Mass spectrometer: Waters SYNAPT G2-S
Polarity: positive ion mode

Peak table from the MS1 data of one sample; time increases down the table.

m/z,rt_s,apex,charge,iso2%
115.957,542,4.0e2,-,-
171.147,542,2.5e2,-,-
480.268,543,2.2e2,-,-
126.970,545,4.6e2,-,-
411.015,545,2.1e2,-,-
98.962,546,3.6e2,-,-
172.976,546,2.3e2,-,-
131.929,547,3.6e2,-,-
102.012,547,2.1e2,-,-
470.303,547,3.2e2,-,-
337.247,548,5.0e2,-,-
281.145,548,3.2e2,-,-
480.267,548,2.7e2,-,-
261.106,548,2.2e2,-,-
194.115,548,2.2e2,-,-
281.141,549,3.5e2,-,-
142.964,549,2.8e2,-,-
141.957,549,3.1e2,-,-
546.313,549,2.8e2,-,-
567.293,549,2.3e2,-,-
395.273,549,3.5e2,-,-
562.282,549,2.9e2,-,-
506.326,550,2.2e2,-,-
498.281,550,3.6e2,-,-
462.263,550,3.3e2,-,-
279.089,550,3.6e2,-,-
488.310,550,2.7e2,-,-
480.272,551,5.2e2,-,-
126.970,551,3.1e2,-,-
462.255,552,2.1e2,-,-
515.311,552,2.8e2,-,-
536.230,552,2.6e2,-,-
104.008,552,2.8e2,-,-
214.915,552,2.4e2,-,-
133.929,553,2.8e2,-,-
462.261,554,3.3e2,-,-
428.278,554,2.5e2,-,-
515.305,554,2.9e2,-,-
131.927,554,2.4e2,-,-
480.275,555,3.6e2,1,-
105.032,555,2.3e2,-,-
428.273,555,2.6e2,-,-
104.008,555,3.0e2,-,-
141.958,556,3.6e2,-,-
125.985,556,4.1e2,-,-
133.927,556,2.7e2,-,-
141.957,557,3.7e2,-,-
72.936,558,2.1e2,-,-
115.956,559,4.3e2,-,-
104.008,560,2.9e2,-,-
131.929,560,3.7e2,-,-
102.012,560,2.3e2,-,-
171.147,561,2.5e2,-,-
279.089,561,4.2e2,-,-
115.957,562,3.4e2,-,-
214.914,564,2.2e2,-,-
133.929,565,3.0e2,-,-
410.266,565,2.4e2,-,-
133.926,565,2.7e2,-,-
428.273,565,2.4e2,-,-
103.955,566,2.1e2,-,-
464.295,567,2.2e2,-,-
102.012,568,2.5e2,-,-
115.956,569,3.6e2,-,-
126.970,569,3.1e2,-,-
142.965,569,2.4e2,-,-
126.970,572,2.7e2,-,-
171.146,572,2.6e2,-,-
261.108,573,2.9e2,-,-
133.928,573,2.5e2,-,-
131.928,574,4.8e2,-,-
141.957,575,3.0e2,-,-
102.014,575,3.0e2,-,-
125.986,575,4.1e2,-,-
97.968,576,4.5e2,-,-
104.008,577,3.5e2,-,-
102.012,577,2.7e2,-,-
98.961,577,4.8e2,-,-
141.958,579,2.5e2,-,-
261.106,579,2.7e2,-,-
139.987,580,3.4e2,-,-
104.008,580,2.7e2,-,-
133.927,581,2.5e2,-,-
171.148,581,2.2e2,-,-
100.956,582,2.4e2,-,-
141.957,582,2.9e2,-,-
102.013,582,2.2e2,-,-
265.190,587,5.3e2,-,-
191.083,587,5.2e2,-,-
158.080,587,5.1e2,-,-
492.763,587,4.8e2,-,-
304.188,587,4.7e2,-,-
173.130,587,4.6e2,-,-
119.085,587,4.6e2,-,-
474.255,587,4.4e2,-,-
207.115,587,4.4e2,-,-
176.061,587,4.0e2,-,-
150.045,587,3.8e2,-,-
255.172,587,3.7e2,-,-
133.100,587,3.6e2,-,-
